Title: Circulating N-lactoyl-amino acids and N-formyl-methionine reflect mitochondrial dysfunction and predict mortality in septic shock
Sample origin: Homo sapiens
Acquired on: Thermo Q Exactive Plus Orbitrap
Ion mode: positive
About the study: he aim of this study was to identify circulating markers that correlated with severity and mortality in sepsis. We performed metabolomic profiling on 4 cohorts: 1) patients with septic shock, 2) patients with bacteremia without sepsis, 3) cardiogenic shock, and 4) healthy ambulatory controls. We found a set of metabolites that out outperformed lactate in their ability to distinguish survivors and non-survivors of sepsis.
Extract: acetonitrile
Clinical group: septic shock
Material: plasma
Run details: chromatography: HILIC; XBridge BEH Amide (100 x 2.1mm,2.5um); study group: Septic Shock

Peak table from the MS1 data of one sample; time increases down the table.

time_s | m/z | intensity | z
160 | 140.082 | 1.2e5 | -
160 | 132.048 | 1.1e5 | -
160 | 533.325 | 1.1e5 | -
160 | 87.063 | 8.2e4 | -
160 | 152.054 | 6.9e4 | -
161 | 358.259 | 1.1e6 | 1
161 | 450.321 | 7.6e5 | 1
161 | 160.043 | 6.6e5 | 1
161 | 528.095 | 6.5e5 | 1
161 | 432.311 | 5.1e5 | 1
161 | 312.126 | 4.1e5 | 1
161 | 584.153 | 3.7e5 | -
161 | 391.136 | 3.5e5 | 1
161 | 882.284 | 3.3e5 | 1
161 | 414.300 | 2.9e5 | -
161 | 133.065 | 2.3e5 | -
161 | 330.227 | 2.0e5 | -
161 | 180.088 | 1.8e5 | -
161 | 538.350 | 1.7e5 | -
161 | 683.754 | 1.6e5 | 2
161 | 85.028 | 1.6e5 | -
161 | 385.278 | 1.5e5 | -
161 | 407.110 | 1.5e5 | -
161 | 139.050 | 1.3e5 | -
161 | 105.070 | 1.2e5 | -
161 | 544.147 | 1.0e5 | -
161 | 382.188 | 9.8e4 | -
161 | 211.119 | 9.7e4 | -
161 | 290.222 | 9.1e4 | -
161 | 398.078 | 8.1e4 | -
161 | 388.217 | 7.4e4 | -
161 | 488.277 | 7.4e4 | -
161 | 187.083 | 6.8e4 | -
161 | 176.115 | 6.4e4 | -
162 | 524.074 | 4.4e5 | 1
162 | 321.133 | 4.2e5 | -
162 | 81.033 | 2.4e5 | -
162 | 303.122 | 1.3e5 | -
162 | 533.293 | 1.3e5 | -
162 | 586.149 | 1.2e5 | -
162 | 303.170 | 1.2e5 | -
162 | 324.109 | 9.4e4 | -
162 | 606.325 | 8.1e4 | -
162 | 596.260 | 6.3e4 | -
163 | 142.061 | 7.6e5 | 1
163 | 356.243 | 5.1e5 | 1
163 | 167.093 | 3.5e5 | 1
163 | 122.027 | 1.2e5 | -
163 | 591.317 | 9.8e4 | -
163 | 261.098 | 9.7e4 | -
165 | 154.086 | 2.6e5 | -
165 | 116.071 | 2.2e5 | -
165 | 136.076 | 9.2e4 | -
165 | 291.250 | 6.7e4 | -
166 | 291.171 | 7.0e4 | -
167 | 115.050 | 1.1e6 | -
167 | 235.119 | 8.7e5 | 1
167 | 334.117 | 1.9e5 | -
167 | 352.175 | 1.8e5 | -
167 | 245.096 | 1.6e5 | -
167 | 194.130 | 1.4e5 | -
167 | 146.081 | 1.4e5 | -
167 | 267.077 | 1.3e5 | -
167 | 529.029 | 1.1e5 | -
167 | 132.044 | 9.2e4 | -
167 | 322.137 | 8.8e4 | -
167 | 290.230 | 7.2e4 | -
167 | 350.091 | 7.0e4 | -
167 | 198.149 | 6.9e4 | -
167 | 536.335 | 6.6e4 | -
167 | 209.065 | 6.5e4 | -
167 | 439.220 | 6.3e4 | -
168 | 519.147 | 1.3e6 | 1
168 | 324.135 | 1.0e6 | 1
168 | 899.351 | 7.9e5 | 1
168 | 346.117 | 6.3e5 | 1
168 | 102.055 | 5.9e5 | -
168 | 293.147 | 4.6e5 | 1
168 | 248.168 | 2.4e5 | -
168 | 880.378 | 1.8e5 | -
168 | 362.091 | 1.7e5 | -
168 | 199.108 | 1.5e5 | -
168 | 291.219 | 1.3e5 | -
168 | 174.087 | 1.1e5 | -
168 | 377.145 | 1.1e5 | -
168 | 583.181 | 9.4e4 | -
168 | 331.015 | 8.6e4 | -
168 | 375.106 | 7.8e4 | -
168 | 302.163 | 6.4e4 | -
168 | 301.155 | 6.4e4 | -
171 | 260.059 | 2.0e5 | -
171 | 212.103 | 1.3e5 | -
171 | 310.085 | 1.2e5 | -
171 | 167.074 | 9.2e4 | -
171 | 134.081 | 7.0e4 | -
172 | 312.135 | 1.1e6 | -
172 | 879.375 | 8.1e5 | -
172 | 137.032 | 8.1e5 | -
172 | 198.062 | 4.6e5 | -
172 | 183.074 | 4.3e5 | -
172 | 271.165 | 4.3e5 | 1
172 | 97.484 | 2.6e5 | -
172 | 412.142 | 2.2e5 | -
172 | 296.120 | 1.7e5 | -
172 | 291.222 | 1.6e5 | -
172 | 137.046 | 1.5e5 | -
172 | 556.147 | 1.1e5 | -
172 | 173.103 | 1.1e5 | -
172 | 413.120 | 1.1e5 | -
172 | 915.323 | 1.1e5 | 1
172 | 290.113 | 7.7e4 | -
172 | 606.135 | 7.5e4 | -
172 | 200.103 | 7.3e4 | -
172 | 456.332 | 7.2e4 | -
172 | 552.194 | 7.1e4 | -
172 | 582.327 | 6.5e4 | -
172 | 342.167 | 6.4e4 | -
173 | 161.092 | 3.9e5 | -
173 | 415.303 | 8.1e4 | -
174 | 450.179 | 1.2e5 | 2
174 | 105.066 | 1.1e5 | -
175 | 137.071 | 5.8e5 | -
175 | 509.171 | 1.4e5 | -
175 | 219.084 | 1.2e5 | -
175 | 534.165 | 1.2e5 | -
175 | 194.085 | 1.1e5 | -
175 | 334.126 | 9.6e4 | -
175 | 101.071 | 9.1e4 | -
175 | 209.104 | 7.5e4 | -
175 | 604.309 | 7.5e4 | -
175 | 247.108 | 6.6e4 | -
175 | 132.077 | 6.5e4 | -
177 | 190.050 | 3.9e5 | 1
177 | 174.055 | 3.6e5 | 1
177 | 551.192 | 2.6e5 | -
177 | 202.086 | 2.5e5 | -
177 | 484.290 | 2.5e5 | -
177 | 434.217 | 1.8e5 | 1
177 | 245.186 | 1.2e5 | -
177 | 467.348 | 1.1e5 | -
177 | 447.186 | 8.0e4 | -
177 | 100.039 | 7.9e4 | -
177 | 473.307 | 7.7e4 | -
177 | 180.066 | 7.2e4 | -
177 | 896.263 | 7.0e4 | -
177 | 506.190 | 6.9e4 | -
177 | 354.227 | 6.8e4 | -
177 | 162.058 | 6.6e4 | -
177 | 585.264 | 6.4e4 | -
178 | 387.165 | 8.6e5 | -
178 | 370.158 | 2.6e5 | -
178 | 898.279 | 2.0e5 | 1
178 | 195.077 | 1.6e5 | -
178 | 165.091 | 1.3e5 | -
178 | 211.133 | 1.0e5 | -
178 | 170.092 | 9.3e4 | -
178 | 221.117 | 9.0e4 | -
179 | 166.072 | 3.8e5 | -
179 | 217.122 | 6.3e4 | -
180 | 185.092 | 1.7e5 | -
180 | 123.044 | 1.4e5 | -
180 | 235.133 | 8.1e4 | -
180 | 197.084 | 8.0e4 | -
180 | 243.134 | 7.2e4 | -
180 | 315.134 | 7.1e4 | -
180 | 135.092 | 7.1e4 | -
180 | 571.200 | 6.8e4 | -
181 | 112.051 | 1.4e6 | 1
181 | 305.086 | 1.3e6 | 1
181 | 348.097 | 1.2e6 | 1
181 | 343.141 | 1.1e6 | 1
181 | 583.255 | 8.9e5 | 1
181 | 218.081 | 7.9e5 | -
181 | 324.059 | 6.1e5 | 1
181 | 341.157 | 5.7e5 | 1
181 | 202.180 | 5.0e5 | 1
181 | 321.060 | 4.2e5 | -
181 | 364.070 | 3.4e5 | 1
181 | 384.168 | 3.3e5 | 1
181 | 472.303 | 2.7e5 | -
181 | 344.156 | 1.5e5 | -
181 | 144.077 | 1.2e5 | -
181 | 430.295 | 8.7e4 | -
181 | 582.247 | 8.7e4 | -
181 | 145.076 | 8.6e4 | -
181 | 141.139 | 7.9e4 | -
181 | 528.263 | 7.6e4 | -
181 | 506.160 | 6.9e4 | -
181 | 266.121 | 6.4e4 | -
182 | 246.108 | 5.3e5 | 1
182 | 120.044 | 1.6e5 | -
182 | 125.071 | 1.5e5 | -
182 | 136.062 | 1.4e5 | -
182 | 122.096 | 8.4e4 | -
182 | 748.270 | 6.7e4 | -
182 | 568.200 | 6.4e4 | -
184 | 425.121 | 3.6e5 | 1
184 | 388.169 | 1.9e5 | -
184 | 75.055 | 1.5e5 | -
184 | 100.112 | 1.4e5 | -
